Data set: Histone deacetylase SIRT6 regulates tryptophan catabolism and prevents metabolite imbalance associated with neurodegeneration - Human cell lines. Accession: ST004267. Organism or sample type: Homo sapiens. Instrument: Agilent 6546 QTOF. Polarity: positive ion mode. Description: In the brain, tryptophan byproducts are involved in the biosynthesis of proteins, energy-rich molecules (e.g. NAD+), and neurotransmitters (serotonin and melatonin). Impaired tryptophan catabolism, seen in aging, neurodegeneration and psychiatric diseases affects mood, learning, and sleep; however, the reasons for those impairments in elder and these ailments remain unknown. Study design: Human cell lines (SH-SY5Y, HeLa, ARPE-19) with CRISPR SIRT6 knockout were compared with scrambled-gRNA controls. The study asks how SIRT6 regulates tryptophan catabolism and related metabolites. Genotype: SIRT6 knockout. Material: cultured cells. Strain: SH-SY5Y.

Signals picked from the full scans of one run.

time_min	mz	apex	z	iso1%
7.59	114.128	2.4e4	-	-
7.59	483.234	2.1e4	-	-
7.59	251.136	2.1e4	-	-
7.59	417.213	2.0e4	-	-
7.59	571.343	1.8e4	-	-
7.61	476.305	8.3e4	-	-
7.61	105.033	6.8e4	-	-
7.61	368.676	5.5e4	2	37
7.61	164.120	4.2e4	-	-
7.61	303.141	4.0e4	-	-
7.61	459.278	3.5e4	-	-
7.61	224.029	3.5e4	-	-
7.61	601.332	3.0e4	1	36
7.61	281.095	2.1e4	-	-
7.61	206.055	1.6e4	-	-
7.63	279.170	8.4e4	-	-
7.63	267.042	3.5e4	-	-
7.63	191.008	3.5e4	-	-
7.63	455.158	3.3e4	-	-
7.63	153.052	2.7e4	-	-
7.63	251.125	2.2e4	-	-
7.63	442.265	2.1e4	-	-
7.65	284.110	1.1e5	-	-
7.65	690.976	5.9e4	1	23
7.65	403.187	5.3e4	2	35
7.65	297.087	5.2e4	-	-
7.65	327.078	4.0e4	-	-
7.65	275.106	3.1e4	-	-
7.65	797.711	2.5e4	3	95
7.65	242.060	2.1e4	-	-
7.65	307.082	1.8e4	-	-
7.65	196.095	1.7e4	-	-
7.67	367.669	1.2e5	2	44
7.67	379.069	6.7e4	-	-
7.67	734.331	3.1e4	-	-
7.67	373.061	3.0e4	-	-
7.67	255.156	2.0e4	-	-
7.69	446.260	9.1e4	1	27
7.69	111.117	8.5e4	-	-
7.69	258.169	6.3e4	1	14
7.69	385.244	5.5e4	-	-
7.69	197.078	4.4e4	-	-
7.69	328.118	3.5e4	-	-
7.69	565.282	3.2e4	1	26
7.69	554.317	1.9e4	1	42
7.69	90.008	1.6e4	-	-
7.71	302.149	5.8e4	-	-
7.71	282.113	5.2e4	1	24
7.71	180.101	5.1e4	-	-
7.71	202.084	4.4e4	-	-
7.71	425.275	3.5e4	1	26
7.71	320.217	3.3e4	-	-
7.71	167.012	3.1e4	-	-
7.71	160.096	2.7e4	-	-
7.71	601.809	2.3e4	2	76
7.71	465.193	2.0e4	-	-
7.73	520.331	6.0e4	-	-
7.73	267.131	5.8e4	-	-
7.73	245.149	3.3e4	-	-
7.73	495.240	3.0e4	-	-
7.73	302.196	2.6e4	-	-
7.73	554.236	2.5e4	-	-
7.73	503.305	2.3e4	-	-
7.73	74.530	1.7e4	-	-
7.73	392.146	1.7e4	-	-
7.75	287.001	2.2e4	-	-
7.77	229.104	1.4e5	-	-
7.77	279.170	8.8e4	1	22
7.77	334.222	5.4e4	-	-
7.77	61.007	5.0e4	-	-
7.77	160.042	2.7e4	-	-
7.79	481.210	1.0e5	1	26
7.79	458.169	5.0e4	2	43
7.79	194.117	3.2e4	1	23
7.79	150.127	3.0e4	-	-
7.79	173.079	1.9e4	-	-
7.79	237.109	1.7e4	-	-
7.79	322.175	1.7e4	-	-
7.79	130.008	1.6e4	-	-
7.82	73.532	7.7e4	-	-
7.82	264.195	5.9e4	-	-
7.82	549.268	5.3e4	-	-
7.82	295.128	3.8e4	-	-
7.82	317.110	3.7e4	-	-
7.82	609.308	2.9e4	-	-
7.82	245.591	2.6e4	-	-
7.82	491.285	1.9e4	-	-
7.82	450.735	1.8e4	-	-
7.84	276.084	1.2e5	1	16
7.84	564.358	3.5e4	-	-
7.84	500.318	2.9e4	-	-
7.84	316.186	2.8e4	-	-
7.84	172.956	2.0e4	-	-
7.84	509.219	1.9e4	-	-
7.84	380.179	1.8e4	-	-
7.84	74.032	1.7e4	-	-
7.86	569.313	1.0e5	1	29
7.86	475.324	8.1e4	-	-
7.86	360.212	6.5e4	1	18
7.86	173.164	5.8e4	-	-
7.86	374.228	5.5e4	1	22
7.86	296.151	2.4e4	-	-
7.86	358.196	2.4e4	-	-
7.86	332.217	2.4e4	-	-
7.86	539.267	2.4e4	-	-
7.86	239.136	1.7e4	-	-
7.88	463.254	2.7e4	1	37
7.88	359.228	1.7e4	-	-
7.90	518.281	3.5e4	-	-
7.90	653.333	2.3e4	-	-
7.90	130.065	2.2e4	-	-
7.90	253.140	1.9e4	-	-
7.90	423.498	1.8e4	3	68
7.90	259.151	1.7e4	-	-
7.92	196.094	1.0e5	-	-
7.92	197.078	5.8e4	-	-
7.92	323.123	4.8e4	-	-
7.92	409.610	3.6e4	2	33
7.92	160.097	3.3e4	-	-
7.92	345.105	3.2e4	-	-
7.92	128.107	2.9e4	-	-
7.92	156.102	2.8e4	-	-
7.92	101.059	2.6e4	-	-
7.92	399.259	1.8e4	-	-
7.92	177.112	1.7e4	-	-
7.94	279.170	8.9e4	-	-
7.94	613.339	5.1e4	-	-
7.94	819.447	4.7e4	-	-
7.94	745.044	4.5e4	-	-
7.94	318.164	4.2e4	-	-
7.94	682.707	3.2e4	-	-
7.94	818.745	2.9e4	1	37
7.94	745.135	2.5e4	-	-
7.94	909.603	2.4e4	-	-
7.94	744.405	2.3e4	-	-
7.94	819.648	1.9e4	-	-
7.94	912.492	1.6e4	-	-
7.96	868.367	1.3e5	2	83
7.96	819.146	1.1e5	-	-
7.96	819.046	1.1e5	-	-
7.96	210.110	1.0e5	-	-
7.96	818.946	9.8e4	-	-
7.96	819.247	9.7e4	-	-
7.96	909.939	8.7e4	-	-
7.96	744.679	8.5e4	-	-
7.96	909.828	8.5e4	3	88
7.96	744.771	8.4e4	-	-
7.96	744.588	7.7e4	-	-
7.96	744.862	7.7e4	-	-
7.96	879.357	7.6e4	2	92
7.96	744.953	6.0e4	-	-
7.96	910.274	5.7e4	-	-
7.96	818.846	5.7e4	2	128
7.96	909.717	5.3e4	3	159
7.96	744.497	4.8e4	-	-
7.96	188.128	4.4e4	-	-
7.96	857.369	3.3e4	-	-
7.96	287.100	3.1e4	-	-
7.96	779.609	3.1e4	-	-
7.96	682.790	3.1e4	-	-
7.96	952.742	2.9e4	-	-
7.96	819.548	2.7e4	-	-
7.96	682.623	2.6e4	3	72
7.96	272.130	2.5e4	-	-
7.96	714.725	2.3e4	-	-
7.96	830.173	2.0e4	-	-
7.96	779.791	2.0e4	-	-
7.96	170.117	1.8e4	-	-
7.96	457.264	1.8e4	-	-
7.96	890.348	1.8e4	-	-
7.96	821.244	1.7e4	-	-
7.96	821.344	1.7e4	-	-
7.96	830.452	1.7e4	-	-
7.96	952.854	1.6e4	-	-
7.96	830.551	1.6e4	-	-
7.96	422.194	1.6e4	-	-
7.98	766.776	1.4e5	-	-
7.98	830.507	1.3e5	-	-
7.98	766.854	1.2e5	-	-
7.98	830.423	1.1e5	3	87
7.98	766.622	1.1e5	-	-
7.98	905.915	1.1e5	-	-
7.98	906.098	9.0e4	-	-
7.98	996.406	8.9e4	-	-
7.98	712.007	8.9e4	-	-
7.98	712.150	8.2e4	-	-
7.98	996.607	8.0e4	-	-
7.98	288.068	8.0e4	-	-
7.98	830.340	8.0e4	3	157
7.98	767.008	7.9e4	-	-
7.98	711.935	7.8e4	-	-
7.98	906.189	7.3e4	-	-
7.98	905.733	6.6e4	-	-
7.98	712.294	5.2e4	-	-
7.98	830.924	4.8e4	1	18
7.98	664.674	4.0e4	-	-
7.98	905.643	3.6e4	-	-
7.98	664.741	3.6e4	-	-
7.98	996.908	3.4e4	-	-
7.98	952.520	3.3e4	-	-
